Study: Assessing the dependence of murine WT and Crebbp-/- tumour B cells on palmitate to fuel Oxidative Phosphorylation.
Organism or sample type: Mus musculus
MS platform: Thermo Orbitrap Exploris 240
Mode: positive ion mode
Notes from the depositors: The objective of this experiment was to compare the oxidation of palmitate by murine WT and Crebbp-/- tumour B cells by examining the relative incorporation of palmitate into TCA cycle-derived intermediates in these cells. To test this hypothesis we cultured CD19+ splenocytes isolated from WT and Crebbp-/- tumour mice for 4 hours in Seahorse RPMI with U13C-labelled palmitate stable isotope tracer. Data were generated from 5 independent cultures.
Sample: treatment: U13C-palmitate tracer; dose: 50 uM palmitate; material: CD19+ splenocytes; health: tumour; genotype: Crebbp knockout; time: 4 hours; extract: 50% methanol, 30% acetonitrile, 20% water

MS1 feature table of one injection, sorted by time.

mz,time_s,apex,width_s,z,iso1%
861.781,922,5.5e4,7,-,-
830.781,922,5.1e4,7,-,-
724.817,923,7.8e4,4,-,-
827.777,923,6.3e4,5,-,-
732.804,924,1.6e5,6,1,14
670.804,924,1.4e5,6,-,-
816.787,924,1.2e5,6,-,-
608.804,924,1.0e5,6,-,-
502.813,924,9.8e4,6,-,-
754.786,924,8.9e4,6,-,-
568.785,924,8.0e4,7,-,-
714.768,924,6.0e4,7,-,-
858.778,924,5.3e4,5,-,-
184.920,925,7.6e5,6,-,-
462.821,925,2.0e5,8,-,-
586.821,925,1.2e5,7,-,-
692.786,925,1.0e5,7,-,-
710.822,925,7.4e4,7,-,-
546.803,925,6.3e4,6,-,-
160.901,926,6.6e5,3,-,-
356.856,926,5.4e5,6,-,-
396.849,926,3.4e5,6,-,-
418.856,926,2.2e5,7,-,-
440.838,926,1.9e5,7,-,-
542.857,926,1.7e5,6,-,-
502.839,926,1.6e5,6,-,-
648.822,926,1.6e5,6,-,-
478.794,926,1.3e5,6,-,-
480.857,926,1.2e5,6,-,-
564.839,926,1.2e5,7,-,-
664.796,926,1.1e5,6,-,-
268.902,926,1.0e5,8,-,-
524.821,926,9.8e4,6,-,-
518.813,926,9.4e4,7,-,-
748.778,926,8.8e4,6,-,-
832.760,926,8.5e4,6,-,-
686.778,926,7.9e4,6,-,-
708.760,926,7.9e4,5,-,-
770.760,926,6.4e4,4,-,-
626.840,926,6.3e4,6,-,-
584.759,926,5.8e4,5,-,-
518.787,926,5.6e4,5,-,-
540.795,926,5.4e4,7,-,-
290.884,927,1.1e6,6,1,3
334.874,927,4.0e5,8,-,-
312.892,927,1.3e5,7,-,-
396.875,927,1.1e5,7,-,-
224.912,927,1.1e5,7,-,-
186.918,927,7.7e4,8,-,-
602.796,927,6.8e4,6,-,-
372.830,928,2.9e5,7,-,-
350.848,928,2.6e5,7,-,-
412.823,928,1.7e5,7,-,-
558.831,928,1.4e5,7,-,-
456.812,928,1.0e5,6,-,-
580.813,928,9.4e4,7,-,-
496.831,928,8.9e4,7,-,-
412.848,928,8.1e4,7,-,-
848.734,928,5.3e4,5,-,-
266.866,929,9.9e5,8,-,-
306.858,929,5.7e5,7,-,-
146.926,929,1.8e5,10,-,-
388.804,929,1.7e5,7,-,-
268.864,929,1.4e5,8,-,-
428.797,929,1.3e5,6,-,-
596.787,929,1.0e5,7,-,-
434.830,929,1.0e5,7,-,-
680.770,929,9.4e4,6,-,-
494.768,929,9.4e4,6,-,-
702.752,929,8.4e4,4,-,-
718.725,929,8.3e4,5,-,-
308.856,929,8.1e4,7,-,-
764.752,929,7.8e4,6,-,-
780.726,929,7.1e4,4,-,-
618.769,929,6.8e4,5,-,-
472.786,929,6.7e4,6,-,-
534.787,929,5.9e4,7,-,-
574.805,930,1.3e5,7,-,-
696.744,930,1.2e5,7,-,-
450.804,930,1.1e5,7,-,-
428.822,930,9.6e4,11,-,-
80.954,930,9.2e4,13,-,-
328.866,930,9.2e4,9,-,-
324.830,930,9.1e4,20,-,-
512.805,930,8.5e4,7,-,-
510.742,930,7.8e4,9,-,-
796.700,930,7.5e4,6,-,-
634.743,930,5.8e4,5,-,-
200.894,931,7.4e5,20,-,-
322.832,931,4.2e5,20,-,-
366.822,931,2.2e5,21,-,-
404.778,931,1.4e5,17,-,-
612.761,931,1.4e5,10,-,-
202.892,931,1.1e5,11,-,-
712.718,931,1.1e5,10,-,-
466.778,931,1.0e5,17,-,-
444.771,931,1.0e5,7,-,-
734.700,931,8.6e4,5,-,-
550.761,931,6.9e4,7,-,-
650.717,931,6.7e4,9,-,-
526.716,931,6.2e4,10,-,-
175.133,931,5.6e4,71,-,-
630.733,931,5.5e4,15,-,-
368.820,931,5.2e4,19,-,-
284.838,932,2.0e5,19,-,-
212.088,932,1.5e5,17,-,-
628.735,932,1.4e5,15,-,-
504.735,932,7.2e4,15,-,-
488.760,932,6.4e4,7,-,-
750.673,932,6.2e4,15,-,-
592.777,932,5.9e4,16,-,-
282.840,933,9.2e5,18,-,-
590.779,933,1.4e5,18,-,-
482.752,933,9.4e4,14,-,-
666.691,933,8.0e4,13,-,-
460.744,933,5.9e4,17,-,-
382.796,934,2.4e5,16,-,-
606.753,934,1.8e5,13,-,-
218.866,934,1.7e5,13,-,-
444.796,934,1.2e5,16,-,-
344.840,934,1.1e5,16,-,-
234.840,934,7.5e4,10,-,-
812.674,934,6.4e4,14,-,-
260.858,934,5.6e4,13,-,-
298.814,935,8.1e5,13,-,-
216.868,935,6.9e5,14,-,-
96.928,935,4.7e5,11,-,-
338.806,935,2.9e5,16,-,-
243.981,935,2.9e5,16,1,8
314.788,935,2.7e5,10,-,-
300.812,935,2.5e5,13,-,-
232.842,935,2.3e5,10,-,-
644.709,935,1.6e5,13,1,20
198.923,935,1.6e5,15,-,-
622.727,935,1.2e5,10,-,-
728.692,935,1.1e5,13,-,-
360.814,935,1.1e5,13,-,-
316.786,935,1.0e5,10,-,-
277.095,935,1.0e5,20,-,-
744.666,935,9.8e4,11,1,47
276.832,935,9.2e4,10,-,-
288.007,935,8.9e4,16,-,-
560.727,935,8.6e4,10,-,-
766.648,935,8.5e4,11,1,29
384.794,935,8.2e4,15,-,-
340.804,935,8.2e4,16,-,-
566.735,935,7.6e4,14,-,-
682.665,935,6.7e4,10,-,-
356.778,935,6.1e4,12,-,-
180.872,935,5.8e4,10,-,-
730.690,935,5.6e4,13,-,-
706.709,935,5.5e4,12,-,-
520.709,935,5.2e4,10,-,-
522.771,935,5.2e4,12,-,-
528.779,936,9.3e4,17,-,-
782.621,936,6.2e4,7,-,-
624.725,936,6.2e4,9,-,-
662.681,936,5.9e4,10,-,-
266.152,936,5.5e4,18,-,-
290.884,936,2.0e5,4,-,-
332.162,936,7.1e4,23,-,-
198.120,936,6.4e4,13,-,-
421.174,937,4.1e5,35,1,22
376.788,937,1.0e5,10,-,-
414.744,937,7.2e4,9,-,-
370.754,937,6.6e4,7,-,-
760.640,937,5.5e4,8,-,-
354.780,938,2.1e5,12,-,-
398.770,938,1.8e5,12,-,-
460.770,938,1.4e5,13,-,-
544.753,938,1.1e5,13,-,-
420.752,938,1.1e5,13,-,-
660.683,938,1.0e5,11,-,-
828.648,938,7.8e4,11,1,48
646.707,938,7.4e4,11,-,-
476.744,938,6.7e4,8,-,-
194.877,938,6.4e4,28,-,-
582.709,938,6.4e4,11,-,-
400.768,938,6.0e4,12,-,-
498.726,938,6.0e4,11,-,-
746.664,938,5.4e4,12,-,-
232.040,939,9.9e4,33,-,-
608.751,939,5.9e4,14,-,-
316.815,943,6.8e4,16,-,-
494.768,944,5.4e4,7,-,-
250.892,946,4.3e5,18,-,-
290.884,947,1.9e5,18,-,-
372.830,947,1.1e5,12,-,-
356.856,947,6.0e4,17,-,-
218.860,948,5.9e4,15,-,-
234.869,949,1.1e5,18,-,-
300.841,949,1.0e5,20,-,-
196.878,949,5.6e4,20,-,-
194.085,950,6.3e5,29,-,-
312.026,950,7.1e4,22,-,-
274.910,950,6.9e4,24,-,-
334.874,950,6.3e4,17,-,-
308.882,950,5.7e4,19,-,-
218.892,950,5.7e4,22,-,-
128.954,951,3.5e5,15,-,-
710.222,951,7.4e4,10,-,-
272.033,951,5.5e4,30,-,-
180.904,952,8.6e4,12,-,-
242.911,952,7.8e4,20,-,-
324.860,952,5.5e4,22,-,-
178.903,954,1.3e5,28,-,-
218.895,955,1.8e5,27,-,-
202.918,955,1.1e5,25,-,-
95.061,956,1.1e6,15,-,-
228.007,956,8.2e4,28,-,-
828.257,956,5.3e4,28,-,-
194.085,957,8.0e5,7,-,-
709.792,957,7.1e4,6,-,-
128.954,958,4.1e5,23,-,-
234.918,958,1.6e5,29,-,-
284.867,958,1.3e5,20,-,-
168.946,958,1.3e5,33,-,-
362.023,958,5.3e4,38,-,-
828.089,959,7.4e4,5,-,-
212.107,960,5.3e4,17,-,-
180.904,961,6.9e4,10,-,-
209.069,961,6.8e4,29,-,-
461.139,962,3.1e5,28,-,-
212.089,962,2.5e5,35,-,-
212.090,965,2.6e5,11,-,-
212.107,965,5.8e4,10,-,-
672.227,966,6.5e4,22,-,-
186.912,966,5.8e4,49,-,-
100.077,967,1.7e5,4,-,-
194.085,968,7.7e5,6,-,-
186.124,968,3.2e5,16,-,-
171.149,969,2.7e5,46,-,-
202.922,969,2.2e5,106,-,-
198.124,969,9.1e4,185,-,-
268.893,970,1.1e5,54,-,-
186.944,971,1.3e5,69,-,-
296.052,971,1.0e5,52,-,-
407.192,972,9.4e4,29,-,-
136.950,972,6.4e4,50,-,-
354.036,973,5.3e4,74,-,-
215.094,973,1.4e5,41,-,-
709.792,975,6.1e4,9,-,-
218.949,977,7.8e4,104,-,-
327.008,977,6.0e4,147,-,-
194.085,978,9.4e5,6,-,-
212.105,978,9.5e4,13,-,-
162.929,979,1.9e5,156,-,-
164.930,979,9.7e4,45,-,-
710.078,979,7.4e4,11,-,-
118.086,981,6.1e5,42,-,-
101.079,981,3.9e5,5,-,-
128.954,981,2.9e5,50,-,-
228.196,981,1.9e5,137,-,-
226.937,981,6.8e4,46,-,-
511.733,982,2.8e5,98,-,-
142.948,983,8.5e4,73,-,-
600.284,984,2.7e5,161,-,-
129.066,985,6.1e4,151,-,-
215.094,986,1.5e5,9,-,-
296.926,986,9.6e4,116,-,-
120.972,986,7.9e4,86,-,-
263.146,987,1.1e5,151,-,-
186.124,989,3.6e5,19,-,-
277.199,992,5.8e4,136,-,-
215.094,993,1.6e5,7,-,-
601.287,994,6.9e4,94,-,-
276.196,995,2.9e5,182,-,-
194.102,995,5.3e4,45,-,-
98.071,996,1.5e5,4,-,-
128.082,996,1.3e5,187,-,-
212.109,996,5.3e4,30,-,-
143.040,997,5.8e4,192,-,-
194.085,998,9.9e5,23,-,-
709.935,998,5.8e4,14,-,-
301.147,999,1.4e5,195,-,-
217.950,999,6.4e4,133,-,-
578.274,1000,6.9e4,128,-,-
218.984,1001,6.7e4,172,-,-
97.991,1003,4.4e5,67,-,-
503.230,1003,8.5e4,76,-,-
186.124,1005,3.4e5,22,-,-
212.139,1005,6.7e4,15,-,-
710.221,1005,5.5e4,24,-,-
194.085,1006,1.1e6,7,-,-
512.235,1006,1.4e5,85,-,-
274.994,1006,6.0e4,53,-,-
406.691,1007,3.8e5,127,-,-
502.728,1008,1.8e5,78,1,13
657.256,1008,9.1e4,93,-,-
235.080,1009,3.5e5,163,-,-
220.920,1009,8.7e4,149,-,-
212.111,1009,6.1e4,30,-,-
212.088,1011,4.3e5,52,-,-
406.203,1012,7.5e4,75,-,-
212.084,1015,1.2e5,19,-,-
329.005,1016,6.2e4,121,-,-
120.066,1016,6.0e4,40,-,-
123.040,1017,3.5e5,81,1,10
186.124,1017,3.4e5,15,-,-
397.686,1017,1.7e5,76,-,-
343.165,1017,6.6e4,9,-,-
114.055,1017,5.8e4,119,-,-
445.165,1018,9.4e5,117,1,15
656.253,1018,3.1e5,90,-,-
339.621,1018,1.0e5,16,-,-
273.960,1018,9.2e4,157,-,-
188.092,1018,6.3e4,67,-,-
231.134,1019,8.7e4,198,-,-
212.089,1020,4.3e5,27,-,-
397.184,1021,4.3e5,122,-,-
175.133,1022,6.0e4,45,-,-
370.234,1023,6.8e4,162,-,-
274.944,1023,5.6e4,61,-,-
212.116,1025,5.1e4,18,-,-
212.079,1026,6.7e4,21,-,-
828.090,1026,6.4e4,18,-,-
297.960,1026,5.6e4,72,-,-
100.078,1027,6.2e4,24,-,-
92.071,1027,5.9e4,146,-,-
171.149,1028,2.8e5,38,-,-
212.052,1028,8.4e4,9,-,-
407.187,1028,6.0e4,26,-,-
424.187,1029,1.2e5,70,-,-
118.086,1030,5.8e5,40,-,-
101.079,1030,3.5e5,13,-,-
215.094,1030,1.9e5,49,-,-
223.144,1030,6.6e4,156,-,-
175.133,1030,5.4e4,12,-,-
95.061,1031,1.1e6,28,-,-
196.080,1031,8.2e4,86,-,-
257.153,1031,7.2e4,24,-,-
216.066,1032,8.0e4,142,-,-
236.081,1032,5.6e4,17,-,-
203.007,1034,6.0e4,120,-,-
212.088,1035,4.4e5,30,-,-
212.100,1036,5.4e5,35,-,-
100.074,1036,5.4e4,33,-,-
101.079,1038,3.4e5,16,-,-
137.984,1038,7.4e4,180,-,-
97.991,1042,4.9e5,11,-,-
212.137,1042,7.7e4,23,-,-
175.133,1043,5.2e4,8,-,-
382.201,1044,1.6e5,90,-,-
168.069,1044,7.9e4,149,-,-
212.110,1044,5.5e4,45,-,-
423.183,1045,7.1e5,105,-,-
315.159,1045,2.0e5,121,-,-
102.055,1046,3.6e5,160,1,7
122.006,1046,1.1e5,196,-,-
709.935,1047,6.2e4,10,-,-
124.041,1048,5.7e4,13,-,-
388.197,1049,5.6e4,69,-,-
95.061,1051,9.4e5,11,-,-
175.133,1053,6.4e4,29,-,-
118.086,1055,5.5e5,6,-,-
125.038,1056,7.0e4,177,-,-
124.041,1056,5.5e4,13,-,-
233.968,1057,6.9e4,145,-,-
219.983,1057,5.2e4,53,-,-
97.991,1059,4.9e5,6,-,-
213.095,1059,4.8e5,171,-,-
212.089,1060,5.4e5,23,-,-
96.957,1060,1.9e5,132,-,-
236.897,1061,6.9e4,124,-,-
828.090,1061,6.5e4,11,-,-
118.086,1063,5.4e5,22,-,-
197.017,1063,8.8e4,178,-,-
212.105,1064,1.4e5,38,-,-
425.179,1064,6.3e4,74,-,-
95.061,1065,9.5e5,9,-,-
97.991,1066,4.9e5,6,-,-
215.103,1066,6.2e4,97,-,-
323.175,1067,9.7e4,114,-,-
212.090,1068,5.2e5,4,-,-
102.055,1070,3.7e5,7,-,-
198.001,1070,7.9e4,178,-,-
351.938,1072,6.6e4,71,-,-
212.089,1073,4.6e5,22,-,-
292.142,1073,1.4e5,127,-,-
213.092,1074,1.6e5,182,-,-
212.082,1074,8.3e4,12,-,-
212.109,1074,8.0e4,12,-,-
95.061,1075,8.7e5,12,-,-
175.133,1075,6.4e4,30,-,-
162.076,1079,6.1e4,27,-,-
271.144,1080,5.8e5,22,1,11
139.018,1080,3.0e5,149,1,6
219.971,1082,7.7e4,153,-,-
214.102,1083,1.1e5,90,-,-
194.118,1084,1.0e6,94,-,-
100.074,1084,5.5e4,15,-,-
97.991,1085,5.4e5,19,-,-
212.053,1085,8.8e4,15,-,-
124.041,1087,6.4e4,47,-,-
77.070,1087,6.1e4,132,-,-
212.138,1088,8.3e4,30,-,-
84.044,1088,8.2e4,163,-,-
710.221,1088,5.3e4,13,-,-
212.102,1089,5.0e5,175,1,7
118.086,1089,4.7e5,21,-,-
